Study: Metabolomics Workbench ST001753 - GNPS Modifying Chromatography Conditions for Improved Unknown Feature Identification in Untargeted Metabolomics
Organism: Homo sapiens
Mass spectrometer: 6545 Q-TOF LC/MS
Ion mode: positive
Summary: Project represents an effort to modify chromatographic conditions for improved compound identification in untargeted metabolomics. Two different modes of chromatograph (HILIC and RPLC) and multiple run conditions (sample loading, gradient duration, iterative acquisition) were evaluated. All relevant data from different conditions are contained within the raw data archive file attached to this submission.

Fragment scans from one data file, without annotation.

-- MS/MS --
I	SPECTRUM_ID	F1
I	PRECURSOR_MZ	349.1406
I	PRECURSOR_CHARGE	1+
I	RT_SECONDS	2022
mass/charge;int
69.033;0.064
105.070;0.063
157.025;0.060
202.104;0.090
229.094;0.126
240.062;0.084
263.909;0.079
271.105;1.000
289.112;0.127
299.098;0.148

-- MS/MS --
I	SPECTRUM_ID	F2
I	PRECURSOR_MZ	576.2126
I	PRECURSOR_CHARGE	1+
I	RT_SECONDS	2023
mass/charge;int
133.083;0.185
173.125;0.229
200.101;0.178
415.137;0.388
447.168;0.344
457.143;0.216
475.162;1.000
489.177;0.195
509.271;0.190
535.177;0.214

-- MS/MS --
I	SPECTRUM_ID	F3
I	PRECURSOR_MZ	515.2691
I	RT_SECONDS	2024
mass/charge;int
70.064;0.127
257.189;0.420
258.190;0.667
285.184;0.111
286.184;0.377
303.191;0.365
304.196;1.000
322.206;0.140
340.147;0.093
340.176;0.092

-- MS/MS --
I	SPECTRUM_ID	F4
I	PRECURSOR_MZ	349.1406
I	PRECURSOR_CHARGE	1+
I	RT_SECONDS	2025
mass/charge;int
45.034;0.161
79.053;0.091
137.092;0.079
141.087;0.078
183.983;0.101
211.110;0.102
213.022;0.084
229.094;0.254
271.106;1.000
289.110;0.102

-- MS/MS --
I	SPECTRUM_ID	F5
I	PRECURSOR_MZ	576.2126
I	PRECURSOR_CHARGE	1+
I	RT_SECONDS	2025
mass/charge;int
70.064;0.212
72.080;0.139
89.058;0.107
147.075;0.166
415.142;0.125
447.165;0.274
475.162;1.000
531.254;0.110
535.180;0.130
553.726;0.109

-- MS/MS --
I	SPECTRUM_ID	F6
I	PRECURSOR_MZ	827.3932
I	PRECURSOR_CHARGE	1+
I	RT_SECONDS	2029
mass/charge;int
70.064;0.040
228.126;0.032
377.110;0.025
512.257;0.071
669.732;0.050
677.039;0.046
692.149;0.030
715.291;0.027
784.856;0.064
827.393;1.000

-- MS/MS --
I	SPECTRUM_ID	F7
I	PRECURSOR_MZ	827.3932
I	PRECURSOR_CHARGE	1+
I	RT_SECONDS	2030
mass/charge;int
228.134;0.086
545.292;0.105
711.269;0.091
714.316;0.113
715.641;0.092
769.755;0.093
773.388;0.151
809.091;0.085
811.877;0.089
827.387;1.000

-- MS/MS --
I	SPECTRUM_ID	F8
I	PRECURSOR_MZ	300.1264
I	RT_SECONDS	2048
mass/charge;int
55.018;0.064
210.090;0.056
213.101;0.123
226.072;0.272
227.116;0.177
229.095;0.138
240.089;0.185
241.096;1.000
255.111;0.438
283.107;0.240

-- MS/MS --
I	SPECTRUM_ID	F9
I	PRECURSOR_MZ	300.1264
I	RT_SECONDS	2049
mass/charge;int
55.018;0.037
213.101;0.133
224.068;0.059
226.072;0.254
227.116;0.087
229.095;0.076
240.088;0.149
241.095;1.000
255.111;0.424
283.107;0.176

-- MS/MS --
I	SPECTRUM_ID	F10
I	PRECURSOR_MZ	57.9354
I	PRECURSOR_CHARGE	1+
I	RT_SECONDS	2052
mass/charge;int
42.034;0.225
42.080;0.012
43.042;0.099
55.934;0.069
57.936;1.000

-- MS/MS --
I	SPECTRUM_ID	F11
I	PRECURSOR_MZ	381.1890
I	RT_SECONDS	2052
mass/charge;int
147.080;1.000
181.085;0.488
204.993;0.625
205.083;0.558
209.077;0.521
219.174;0.724
231.119;0.458
308.761;0.576
323.146;0.711
336.110;0.487

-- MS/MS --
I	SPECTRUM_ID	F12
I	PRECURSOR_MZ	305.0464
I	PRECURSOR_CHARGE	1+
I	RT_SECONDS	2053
mass/charge;int
75.026;0.147
134.987;0.257
164.871;0.143
190.977;0.321
192.995;1.000
204.992;0.199
208.987;0.164
259.039;0.333
287.036;0.194
305.046;0.361

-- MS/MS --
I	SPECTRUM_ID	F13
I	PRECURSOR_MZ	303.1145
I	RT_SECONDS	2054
mass/charge;int
109.065;0.460
190.975;0.222
191.985;0.222
199.152;0.289
226.006;0.223
229.129;0.242
240.087;0.227
243.106;0.524
257.125;1.000
285.119;0.308

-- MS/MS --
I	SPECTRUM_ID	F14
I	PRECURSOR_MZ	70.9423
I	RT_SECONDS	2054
mass/charge;int
41.040;0.108
43.019;0.188
51.024;0.049
53.939;0.346
53.963;0.019
55.934;0.054
56.048;0.040
70.942;1.000

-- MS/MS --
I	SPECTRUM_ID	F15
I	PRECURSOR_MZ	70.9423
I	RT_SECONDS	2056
mass/charge;int
41.839;0.034
42.044;0.035
43.055;0.138
53.039;0.118
53.939;0.570
55.934;0.034
70.942;1.000

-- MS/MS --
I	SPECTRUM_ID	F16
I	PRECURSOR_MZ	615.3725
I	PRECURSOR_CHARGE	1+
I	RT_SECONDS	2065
mass/charge;int
86.095;0.284
110.071;0.409
143.076;0.262
185.089;0.270
270.143;0.359
397.241;0.350
415.254;1.000
498.204;0.244
498.292;0.332
554.316;0.418

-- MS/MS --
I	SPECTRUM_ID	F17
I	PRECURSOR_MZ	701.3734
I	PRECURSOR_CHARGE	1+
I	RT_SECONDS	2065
mass/charge;int
169.096;0.038
258.137;0.016
564.781;0.018
580.341;0.042
590.691;0.033
599.311;0.016
601.336;0.016
681.046;0.017
695.962;0.041
701.370;1.000

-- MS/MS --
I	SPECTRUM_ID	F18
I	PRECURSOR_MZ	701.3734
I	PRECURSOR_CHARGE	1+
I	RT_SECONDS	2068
mass/charge;int
102.051;0.068
200.136;0.074
203.060;0.085
231.106;0.118
379.268;0.160
457.233;0.081
586.191;0.068
663.323;0.159
693.838;0.070
701.371;1.000

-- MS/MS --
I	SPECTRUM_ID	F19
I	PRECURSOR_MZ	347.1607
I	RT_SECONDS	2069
mass/charge;int
83.015;0.189
136.060;0.182
136.074;0.138
188.092;0.149
215.118;1.000
247.146;0.143
269.126;0.129
271.059;0.131
315.128;0.225
347.163;0.411

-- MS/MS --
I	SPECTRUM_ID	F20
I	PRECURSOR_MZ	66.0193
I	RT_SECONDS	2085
mass/charge;int
56.963;1.000

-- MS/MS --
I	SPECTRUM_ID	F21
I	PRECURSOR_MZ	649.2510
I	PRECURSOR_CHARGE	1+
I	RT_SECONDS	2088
mass/charge;int
86.098;0.119
97.064;0.088
245.123;0.101
302.107;0.107
380.124;0.104
489.090;0.082
621.814;0.124
631.234;0.300
632.239;0.077
649.246;1.000

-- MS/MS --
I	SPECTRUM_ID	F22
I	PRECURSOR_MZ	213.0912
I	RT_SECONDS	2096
mass/charge;int
54.984;0.272
68.943;0.205
72.938;0.350
97.062;0.253
152.061;0.429
153.069;1.000
167.859;0.383
180.055;0.207
181.064;0.221
213.092;0.572

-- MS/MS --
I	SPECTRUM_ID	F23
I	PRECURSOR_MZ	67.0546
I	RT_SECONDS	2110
mass/charge;int
40.018;0.047
41.027;0.143
41.038;1.000
65.039;0.167
67.055;0.586

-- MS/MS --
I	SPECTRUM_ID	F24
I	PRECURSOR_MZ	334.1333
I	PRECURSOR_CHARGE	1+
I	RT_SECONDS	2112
mass/charge;int
130.067;0.118
134.060;0.246
136.075;0.221
162.055;0.234
205.030;1.000
206.078;0.133
207.012;0.125
249.020;0.223
250.998;0.146
316.186;0.129

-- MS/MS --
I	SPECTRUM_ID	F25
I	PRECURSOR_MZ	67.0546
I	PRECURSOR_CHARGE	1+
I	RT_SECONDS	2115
mass/charge;int
40.019;0.976
41.038;0.147
67.055;1.000

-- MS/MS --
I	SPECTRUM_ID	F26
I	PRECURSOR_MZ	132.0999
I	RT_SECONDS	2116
mass/charge;int
46.988;0.149
62.982;0.116
67.935;1.000
72.938;0.055
86.096;0.095
90.903;0.210
90.978;0.210
91.053;0.111
92.058;0.134
117.069;0.136

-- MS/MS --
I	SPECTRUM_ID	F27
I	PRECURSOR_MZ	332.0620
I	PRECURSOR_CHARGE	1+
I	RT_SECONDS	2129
mass/charge;int
95.060;1.000
121.040;0.345
164.081;0.259
188.026;0.065
196.031;0.043
198.048;0.047
242.039;0.183
286.031;0.164
287.032;0.047
288.040;0.043

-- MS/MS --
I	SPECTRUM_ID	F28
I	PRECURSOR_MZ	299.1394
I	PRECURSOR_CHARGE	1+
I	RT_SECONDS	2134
mass/charge;int
165.052;0.117
181.086;0.112
209.925;0.086
212.130;0.100
213.077;0.109
239.115;0.181
255.107;0.095
271.143;0.368
284.116;0.094
299.138;1.000

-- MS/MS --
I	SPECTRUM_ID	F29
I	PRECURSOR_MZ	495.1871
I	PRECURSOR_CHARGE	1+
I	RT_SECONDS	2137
mass/charge;int
44.051;0.028
70.066;0.054
114.094;0.033
213.074;0.035
259.080;1.000
260.082;0.119
273.113;0.029
438.193;0.032
474.693;0.037
495.184;0.201

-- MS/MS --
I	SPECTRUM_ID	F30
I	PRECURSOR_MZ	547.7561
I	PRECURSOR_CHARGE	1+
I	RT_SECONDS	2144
mass/charge;int
86.097;0.181
110.071;0.087
434.169;0.175
481.706;0.101
490.710;0.518
491.211;0.372
491.714;0.084
538.247;0.143
538.752;0.115
547.754;1.000

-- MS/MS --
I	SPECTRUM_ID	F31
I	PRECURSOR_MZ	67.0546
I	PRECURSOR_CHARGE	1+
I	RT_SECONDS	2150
mass/charge;int
40.017;0.039
41.039;1.000
51.023;0.284
67.055;0.347

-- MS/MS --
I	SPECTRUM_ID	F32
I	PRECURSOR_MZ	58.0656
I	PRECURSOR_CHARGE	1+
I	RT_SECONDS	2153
mass/charge;int
42.034;0.518
43.042;1.000

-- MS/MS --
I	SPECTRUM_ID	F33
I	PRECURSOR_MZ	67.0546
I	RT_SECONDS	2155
mass/charge;int
40.019;1.000
40.074;0.054
41.027;0.253
41.040;0.717
41.720;0.064
50.016;0.422
65.037;0.331

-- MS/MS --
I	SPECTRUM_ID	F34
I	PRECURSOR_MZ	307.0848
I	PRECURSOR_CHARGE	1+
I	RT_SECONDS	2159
mass/charge;int
121.098;0.076
149.001;0.089
170.987;0.075
215.039;0.090
215.073;1.000
216.079;0.098
217.089;0.550
235.099;0.072
243.068;0.077
261.078;0.416

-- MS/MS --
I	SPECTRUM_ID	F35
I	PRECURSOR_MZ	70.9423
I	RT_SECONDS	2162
mass/charge;int
43.018;0.254
44.050;0.220
53.941;0.125
55.934;0.206
70.942;1.000

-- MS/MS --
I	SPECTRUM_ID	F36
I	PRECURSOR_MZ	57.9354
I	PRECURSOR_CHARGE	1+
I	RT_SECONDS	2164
mass/charge;int
42.034;0.225
43.042;0.079
57.935;1.000

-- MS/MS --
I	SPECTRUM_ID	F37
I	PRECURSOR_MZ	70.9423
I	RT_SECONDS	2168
mass/charge;int
42.036;0.060
43.017;0.050
53.940;1.000
53.967;0.024
56.051;0.207
56.085;0.044
70.941;0.469

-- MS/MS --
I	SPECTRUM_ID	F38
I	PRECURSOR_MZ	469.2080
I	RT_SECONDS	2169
mass/charge;int
120.078;0.095
181.082;0.102
201.160;0.081
275.162;0.260
293.168;0.160
309.160;0.081
371.188;0.083
433.177;0.099
451.186;0.169
469.202;1.000

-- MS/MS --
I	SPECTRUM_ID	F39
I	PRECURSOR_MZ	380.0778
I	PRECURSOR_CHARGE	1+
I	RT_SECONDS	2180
mass/charge;int
131.069;0.100
179.017;0.099
204.075;0.133
207.006;0.246
219.009;0.133
233.026;0.114
277.051;0.845
279.028;0.177
285.016;0.123
321.040;1.000

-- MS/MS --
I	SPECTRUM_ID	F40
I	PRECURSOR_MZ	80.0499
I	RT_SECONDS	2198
mass/charge;int
52.019;0.254
53.040;1.000
78.041;0.099
80.050;0.958

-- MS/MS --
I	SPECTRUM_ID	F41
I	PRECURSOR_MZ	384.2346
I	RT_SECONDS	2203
mass/charge;int
120.082;0.048
151.074;0.054
183.045;0.043
196.071;0.046
203.104;0.055
244.153;0.044
245.115;0.067
277.087;0.245
295.099;0.106
384.234;1.000

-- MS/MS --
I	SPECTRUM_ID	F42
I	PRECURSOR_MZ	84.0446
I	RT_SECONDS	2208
mass/charge;int
42.042;0.060
51.940;0.243
54.936;0.133
55.946;0.634
56.051;1.000
56.943;0.445
57.069;0.166
84.046;0.618

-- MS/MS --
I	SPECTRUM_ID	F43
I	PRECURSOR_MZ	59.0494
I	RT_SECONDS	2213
mass/charge;int
43.018;1.000

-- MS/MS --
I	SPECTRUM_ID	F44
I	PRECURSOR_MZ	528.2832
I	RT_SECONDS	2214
mass/charge;int
86.095;1.000
87.097;0.060
132.102;0.229
133.103;0.064
159.090;0.197
170.060;0.074
173.125;0.065
201.121;0.069
245.187;0.126
437.229;0.086

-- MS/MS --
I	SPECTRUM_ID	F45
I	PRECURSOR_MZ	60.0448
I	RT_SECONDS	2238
mass/charge;int
42.033;0.047
43.019;0.176
44.014;0.057
44.024;0.052
44.050;1.000
44.172;0.022
45.058;0.194
60.043;0.076

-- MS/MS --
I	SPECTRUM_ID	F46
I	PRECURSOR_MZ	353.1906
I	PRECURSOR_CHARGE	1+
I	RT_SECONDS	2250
mass/charge;int
86.058;1.000
87.043;0.650
91.092;0.763
105.032;0.823
123.044;0.597
136.074;0.643
199.145;0.728
202.106;0.650
203.102;0.732
249.129;0.986

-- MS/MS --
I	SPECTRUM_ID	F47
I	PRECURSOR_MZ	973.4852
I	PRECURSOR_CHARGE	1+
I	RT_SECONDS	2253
mass/charge;int
888.438;0.266
888.640;0.184
888.846;0.255
904.028;0.108
905.089;0.108
922.798;0.103
939.210;0.128
955.397;0.115
955.828;0.104
973.479;1.000

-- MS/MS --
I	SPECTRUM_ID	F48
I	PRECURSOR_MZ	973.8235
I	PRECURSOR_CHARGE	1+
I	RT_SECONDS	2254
mass/charge;int
861.942;0.064
866.890;0.048
875.908;0.053
888.456;0.066
888.848;0.150
888.984;0.052
889.053;0.138
934.662;0.064
948.334;0.055
973.820;1.000

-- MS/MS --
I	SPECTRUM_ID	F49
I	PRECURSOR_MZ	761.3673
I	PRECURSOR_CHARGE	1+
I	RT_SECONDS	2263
mass/charge;int
606.286;0.098
655.317;0.092
655.821;0.103
723.304;0.081
725.669;0.079
749.575;0.082
757.708;0.080
758.030;0.079
758.830;0.075
761.363;1.000

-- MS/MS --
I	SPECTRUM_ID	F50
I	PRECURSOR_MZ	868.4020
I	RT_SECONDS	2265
mass/charge;int
120.081;0.937
143.117;0.610
736.763;0.741
737.781;0.572
766.742;0.619
777.576;1.000
805.782;0.599
831.585;0.657
842.101;0.684
855.318;0.651

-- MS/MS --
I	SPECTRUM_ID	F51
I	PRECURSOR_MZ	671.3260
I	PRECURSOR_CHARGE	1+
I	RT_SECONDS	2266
mass/charge;int
84.045;0.456
483.201;0.458
568.174;0.699
596.581;0.440
625.725;0.692
628.260;0.537
635.321;0.548
654.140;0.717
662.528;0.576
671.319;1.000

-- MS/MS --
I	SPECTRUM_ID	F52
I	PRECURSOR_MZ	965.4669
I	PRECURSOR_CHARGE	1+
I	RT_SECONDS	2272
mass/charge;int
225.119;0.122
288.159;0.105
673.328;0.129
862.193;0.099
888.419;0.085
889.283;0.102
893.423;0.101
894.563;0.090
955.189;0.128
965.463;1.000

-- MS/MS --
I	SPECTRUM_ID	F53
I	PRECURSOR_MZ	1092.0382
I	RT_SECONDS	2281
mass/charge;int
143.113;0.038
409.207;0.065
886.643;0.056
915.645;0.046
928.413;0.061
985.006;0.075
987.453;0.081
1069.305;0.052
1072.577;0.048
1092.034;1.000

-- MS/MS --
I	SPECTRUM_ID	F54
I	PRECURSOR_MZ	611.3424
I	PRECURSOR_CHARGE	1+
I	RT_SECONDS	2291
mass/charge;int
70.065;0.227
86.095;0.155
147.060;0.127
344.174;0.166
356.067;0.140
468.247;0.600
515.524;0.160
541.333;0.122
588.929;0.113
593.328;1.000

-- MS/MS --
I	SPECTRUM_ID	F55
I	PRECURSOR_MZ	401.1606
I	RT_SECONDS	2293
mass/charge;int
61.039;0.604
181.007;0.919
225.144;0.812
226.147;1.000
267.156;0.553
327.063;0.495
328.176;0.546
337.203;0.812
365.387;0.505
383.148;0.713

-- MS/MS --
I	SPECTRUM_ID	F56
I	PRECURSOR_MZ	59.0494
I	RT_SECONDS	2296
mass/charge;int
42.034;1.000
42.367;0.439
44.027;0.533

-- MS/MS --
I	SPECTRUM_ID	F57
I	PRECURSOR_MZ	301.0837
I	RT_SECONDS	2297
mass/charge;int
67.056;0.128
135.995;0.147
163.110;0.126
181.031;0.277
211.040;0.830
213.861;0.195
255.030;0.124
255.067;1.000
255.112;0.237
283.061;0.201

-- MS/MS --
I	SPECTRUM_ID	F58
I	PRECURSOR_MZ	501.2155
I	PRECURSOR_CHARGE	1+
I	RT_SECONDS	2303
mass/charge;int
119.048;0.274
129.100;0.199
132.103;0.303
147.061;0.219
188.072;1.000
202.162;0.190
309.190;0.247
313.159;0.301
314.148;0.828
414.950;0.199

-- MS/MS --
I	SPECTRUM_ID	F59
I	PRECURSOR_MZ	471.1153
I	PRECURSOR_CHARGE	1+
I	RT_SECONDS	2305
mass/charge;int
95.088;0.109
181.028;0.128
211.041;0.718
255.033;1.000
256.035;0.132
314.033;0.115
378.262;0.104
409.104;0.142
423.189;0.108
471.115;0.691

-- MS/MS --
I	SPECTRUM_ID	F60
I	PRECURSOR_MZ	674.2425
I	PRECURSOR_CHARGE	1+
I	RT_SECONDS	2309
mass/charge;int
129.064;0.078
129.098;0.098
331.026;0.118
417.128;0.103
570.016;0.084
573.185;0.111
603.202;1.000
604.202;0.229
657.029;0.068
657.983;0.088

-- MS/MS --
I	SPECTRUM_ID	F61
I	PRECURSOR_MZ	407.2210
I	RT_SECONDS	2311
mass/charge;int
46.066;0.852
86.097;1.000
97.064;0.821
120.081;0.763
121.062;0.760
131.083;0.661
145.098;0.738
147.112;0.812
171.115;0.908
219.168;0.563

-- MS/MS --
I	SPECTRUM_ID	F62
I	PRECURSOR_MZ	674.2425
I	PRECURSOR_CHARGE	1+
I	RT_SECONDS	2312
mass/charge;int
87.099;0.123
230.071;0.069
331.022;0.163
369.116;0.106
459.261;0.100
522.809;0.089
529.201;0.068
603.200;1.000
604.197;0.078
619.735;0.112

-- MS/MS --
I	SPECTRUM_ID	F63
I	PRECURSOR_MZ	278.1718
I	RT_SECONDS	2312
mass/charge;int
113.975;0.334
123.037;0.502
145.097;0.369
160.902;0.433
163.071;0.947
213.030;0.375
221.114;0.892
223.103;0.413
233.736;0.322
278.169;1.000

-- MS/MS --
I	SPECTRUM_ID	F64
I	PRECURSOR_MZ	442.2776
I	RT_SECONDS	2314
mass/charge;int
72.079;0.059
84.079;0.074
100.111;0.081
120.078;0.062
153.085;0.137
165.089;0.743
166.092;0.892
227.960;0.071
368.797;0.061
442.275;1.000

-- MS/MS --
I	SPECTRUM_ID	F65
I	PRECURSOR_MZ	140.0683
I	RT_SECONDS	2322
mass/charge;int
41.041;0.127
49.945;0.116
51.939;0.103
54.948;1.000
67.004;0.127
83.930;0.419
94.943;0.080
97.937;0.071
98.960;0.070
106.075;0.134

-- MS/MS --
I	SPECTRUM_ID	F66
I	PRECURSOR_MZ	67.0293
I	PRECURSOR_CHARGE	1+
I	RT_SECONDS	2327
mass/charge;int
40.018;1.000
41.040;0.485
65.040;0.133
67.029;0.314

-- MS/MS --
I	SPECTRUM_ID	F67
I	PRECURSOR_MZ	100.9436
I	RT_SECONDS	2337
mass/charge;int
44.050;0.042
55.055;0.123
55.935;0.194
56.942;0.025
72.081;0.022
72.937;1.000

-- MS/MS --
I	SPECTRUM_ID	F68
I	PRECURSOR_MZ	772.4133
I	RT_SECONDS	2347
mass/charge;int
86.095;0.106
591.617;0.070
592.289;0.072
694.557;0.109
694.733;0.060
695.549;0.100
695.743;0.092
702.129;0.088
702.327;0.078
772.408;1.000

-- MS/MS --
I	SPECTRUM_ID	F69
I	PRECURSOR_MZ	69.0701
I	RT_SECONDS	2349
mass/charge;int
41.037;1.000

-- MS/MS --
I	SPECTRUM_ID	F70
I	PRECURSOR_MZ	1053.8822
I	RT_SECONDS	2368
mass/charge;int
352.157;0.016
995.281;0.015
1041.208;0.014
1044.495;0.017
1044.998;0.017
1045.486;0.026
1045.546;0.018
1048.987;0.026
1050.239;0.017
1053.875;1.000

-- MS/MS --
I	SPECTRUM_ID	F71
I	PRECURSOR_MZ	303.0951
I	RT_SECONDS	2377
mass/charge;int
109.031;0.071
111.077;0.050
119.086;0.071
124.074;0.059
142.120;0.066
153.022;1.000
165.021;0.217
180.100;0.256
200.107;0.049
285.076;0.093

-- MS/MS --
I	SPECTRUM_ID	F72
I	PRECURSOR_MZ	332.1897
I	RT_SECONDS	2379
mass/charge;int
57.071;0.641
71.048;0.766
107.048;0.688
149.097;0.671
205.095;0.680
206.102;0.809
212.112;0.759
215.197;0.636
237.153;0.839
287.107;1.000

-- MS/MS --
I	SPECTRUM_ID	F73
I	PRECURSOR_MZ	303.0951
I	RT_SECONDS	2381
mass/charge;int
97.064;0.163
109.033;0.098
121.032;0.067
153.021;1.000
165.023;0.186
174.055;0.063
177.022;0.062
180.103;0.248
258.872;0.068
271.105;0.059

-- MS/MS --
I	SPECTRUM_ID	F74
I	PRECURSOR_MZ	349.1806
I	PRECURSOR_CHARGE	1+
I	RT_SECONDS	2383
mass/charge;int
105.069;0.294
130.048;0.232
153.023;0.193
153.127;0.737
162.020;0.484
165.020;0.238
182.051;0.209
289.108;0.229
303.089;1.000
304.092;0.345

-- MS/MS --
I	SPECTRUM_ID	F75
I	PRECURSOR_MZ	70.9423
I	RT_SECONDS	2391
mass/charge;int
42.042;0.036
53.939;0.440
70.941;1.000

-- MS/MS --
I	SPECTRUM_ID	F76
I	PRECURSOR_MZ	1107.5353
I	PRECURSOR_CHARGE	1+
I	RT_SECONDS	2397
mass/charge;int
389.232;0.092
565.260;1.000
566.266;0.119
994.956;0.039
1014.707;0.037
1026.170;0.039
1085.067;0.037
1097.010;0.133
1098.000;0.113
1107.524;0.754

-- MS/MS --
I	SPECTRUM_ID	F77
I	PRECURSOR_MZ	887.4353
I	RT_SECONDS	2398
mass/charge;int
70.065;0.023
310.141;0.018
419.235;0.013
563.279;0.015
737.685;0.019
738.012;0.016
809.888;0.034
810.390;0.031
838.900;0.012
887.430;1.000

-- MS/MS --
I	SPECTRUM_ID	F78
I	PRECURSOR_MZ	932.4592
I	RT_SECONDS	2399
mass/charge;int
677.814;0.031
723.378;0.029
735.342;0.045
735.841;0.038
823.214;0.034
823.418;0.038
823.616;0.041
865.008;0.027
874.927;0.041
932.453;1.000

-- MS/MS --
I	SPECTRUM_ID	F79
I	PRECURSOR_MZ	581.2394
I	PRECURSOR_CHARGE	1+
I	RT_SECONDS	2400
mass/charge;int
70.066;1.000
86.098;0.227
101.070;0.246
210.124;0.225
352.117;0.238
404.193;0.259
461.184;0.367
560.204;0.310
565.816;0.220
581.239;0.540

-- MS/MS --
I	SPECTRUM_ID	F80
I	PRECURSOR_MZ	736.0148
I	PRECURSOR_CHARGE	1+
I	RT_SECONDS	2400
mass/charge;int
70.066;0.036
86.096;0.026
110.072;0.030
448.693;0.035
604.270;0.082
604.776;0.030
604.934;0.032
719.357;0.025
730.339;0.032
736.012;1.000

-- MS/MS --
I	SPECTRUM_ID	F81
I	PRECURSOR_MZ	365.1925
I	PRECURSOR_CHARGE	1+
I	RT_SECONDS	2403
mass/charge;int
89.060;0.333
107.087;0.323
122.025;0.417
149.093;0.339
159.118;0.315
207.137;0.330
211.078;0.372
221.151;0.417
307.148;0.469
365.196;1.000

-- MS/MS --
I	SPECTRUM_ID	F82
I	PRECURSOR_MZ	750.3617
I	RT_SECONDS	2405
mass/charge;int
70.065;0.068
216.097;0.134
348.073;0.051
391.221;0.059
678.320;0.050
679.325;0.053
709.495;0.066
738.979;0.072
742.368;0.069
750.364;1.000

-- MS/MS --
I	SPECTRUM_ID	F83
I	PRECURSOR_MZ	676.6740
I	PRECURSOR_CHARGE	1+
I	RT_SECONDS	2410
mass/charge;int
86.095;0.666
101.070;0.597
242.149;0.787
263.139;0.720
299.169;1.000
412.248;0.650
539.584;0.651
577.276;0.649
646.548;0.552
671.002;0.940

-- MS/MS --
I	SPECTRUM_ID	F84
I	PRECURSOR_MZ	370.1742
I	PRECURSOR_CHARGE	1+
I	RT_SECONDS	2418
mass/charge;int
100.112;0.120
105.068;0.103
119.012;0.146
147.115;0.141
151.148;0.116
162.134;0.104
182.056;0.138
273.253;0.125
352.154;0.096
370.172;1.000

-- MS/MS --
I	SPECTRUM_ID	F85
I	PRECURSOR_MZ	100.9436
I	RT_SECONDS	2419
mass/charge;int
44.050;0.039
55.055;0.112
55.935;0.262
56.942;0.044
68.943;0.021
72.081;0.046
72.937;1.000

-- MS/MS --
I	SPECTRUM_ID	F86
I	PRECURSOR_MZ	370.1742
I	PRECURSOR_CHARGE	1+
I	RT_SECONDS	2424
mass/charge;int
55.056;0.205
60.081;0.172
81.033;0.177
98.104;0.200
138.133;0.209
148.076;0.213
189.071;0.151
216.183;0.183
310.035;0.174
370.171;1.000

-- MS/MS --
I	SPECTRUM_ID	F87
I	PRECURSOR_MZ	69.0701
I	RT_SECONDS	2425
mass/charge;int
41.039;1.000
65.965;0.140

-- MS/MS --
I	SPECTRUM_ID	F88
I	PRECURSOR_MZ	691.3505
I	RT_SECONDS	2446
mass/charge;int
70.065;0.524
110.073;0.335
127.085;0.185
129.101;0.193
599.498;0.187
642.929;0.190
666.581;0.193
687.533;0.186
689.511;0.170
691.345;1.000

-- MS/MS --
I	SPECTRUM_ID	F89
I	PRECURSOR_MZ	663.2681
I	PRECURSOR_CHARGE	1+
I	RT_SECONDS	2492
mass/charge;int
299.135;0.103
367.132;0.122
399.157;0.208
411.198;0.119
458.166;0.210
459.174;0.247
622.557;0.119
649.072;0.141
649.273;0.130
663.264;1.000

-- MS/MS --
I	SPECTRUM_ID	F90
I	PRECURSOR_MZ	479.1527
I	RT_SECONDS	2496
mass/charge;int
70.066;0.114
93.069;0.119
271.036;0.101
299.135;0.139
303.118;1.000
304.189;0.110
405.737;0.128
431.713;0.143
452.224;0.133
479.151;0.545

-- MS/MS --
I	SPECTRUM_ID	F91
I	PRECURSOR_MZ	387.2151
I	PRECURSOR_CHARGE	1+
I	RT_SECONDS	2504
mass/charge;int
81.066;0.279
111.041;0.320
138.064;0.524
161.133;0.363
169.055;0.496
199.043;0.259
202.132;0.381
219.175;0.307
341.152;0.296
387.218;1.000

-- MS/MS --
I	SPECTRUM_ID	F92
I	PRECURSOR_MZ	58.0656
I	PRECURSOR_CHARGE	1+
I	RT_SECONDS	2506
mass/charge;int
42.034;0.949
43.042;1.000
44.050;0.188
55.934;0.234
56.049;0.318

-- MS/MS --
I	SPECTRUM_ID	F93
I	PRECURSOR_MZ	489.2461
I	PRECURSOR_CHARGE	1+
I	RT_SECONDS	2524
mass/charge;int
70.064;0.408
121.102;0.446
149.130;0.551
214.130;0.419
255.115;0.544
271.208;0.442
272.209;0.494
321.135;0.421
331.224;1.000
489.248;0.553

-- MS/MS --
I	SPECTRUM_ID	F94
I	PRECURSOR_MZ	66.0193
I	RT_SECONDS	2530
mass/charge;int
65.040;0.368
65.965;1.000
66.044;0.242

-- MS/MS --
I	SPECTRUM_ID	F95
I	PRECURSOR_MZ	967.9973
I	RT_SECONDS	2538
mass/charge;int
754.375;0.024
903.936;0.046
904.455;0.033
916.744;0.030
917.856;0.020
945.842;0.023
957.987;0.052
958.494;0.039
958.986;0.033
967.991;1.000

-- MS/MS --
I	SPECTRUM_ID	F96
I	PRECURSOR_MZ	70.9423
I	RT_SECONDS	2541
mass/charge;int
41.038;0.153
43.018;0.168
43.054;0.030
44.049;0.166
53.939;0.587
55.934;0.083
70.942;1.000

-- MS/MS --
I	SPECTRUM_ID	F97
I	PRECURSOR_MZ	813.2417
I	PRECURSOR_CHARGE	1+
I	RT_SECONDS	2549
mass/charge;int
199.145;0.071
270.195;0.062
293.185;0.425
445.075;0.103
511.087;0.102
512.090;0.086
543.040;1.000
544.037;0.172
674.114;0.070
721.376;0.210

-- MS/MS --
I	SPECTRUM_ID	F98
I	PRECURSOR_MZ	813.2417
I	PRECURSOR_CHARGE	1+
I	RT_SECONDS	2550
mass/charge;int
147.115;0.045
241.082;0.044
271.205;0.062
293.186;0.278
511.089;0.055
543.038;1.000
544.041;0.189
592.276;0.067
630.180;0.053
657.964;0.062

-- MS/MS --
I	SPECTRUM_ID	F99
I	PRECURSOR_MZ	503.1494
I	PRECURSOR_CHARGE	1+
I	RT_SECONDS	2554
mass/charge;int
111.968;0.860
123.113;0.232
152.996;0.483
191.924;1.000
232.952;0.263
253.192;0.285
341.137;0.863
404.942;0.216
421.094;0.831
422.098;0.490

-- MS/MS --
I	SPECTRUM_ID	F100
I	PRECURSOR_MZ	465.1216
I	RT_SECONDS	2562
mass/charge;int
162.969;0.104
193.995;0.146
271.128;0.104
285.077;0.112
325.108;0.123
327.122;0.390
343.134;0.122
344.137;1.000
345.134;0.156
424.093;0.304
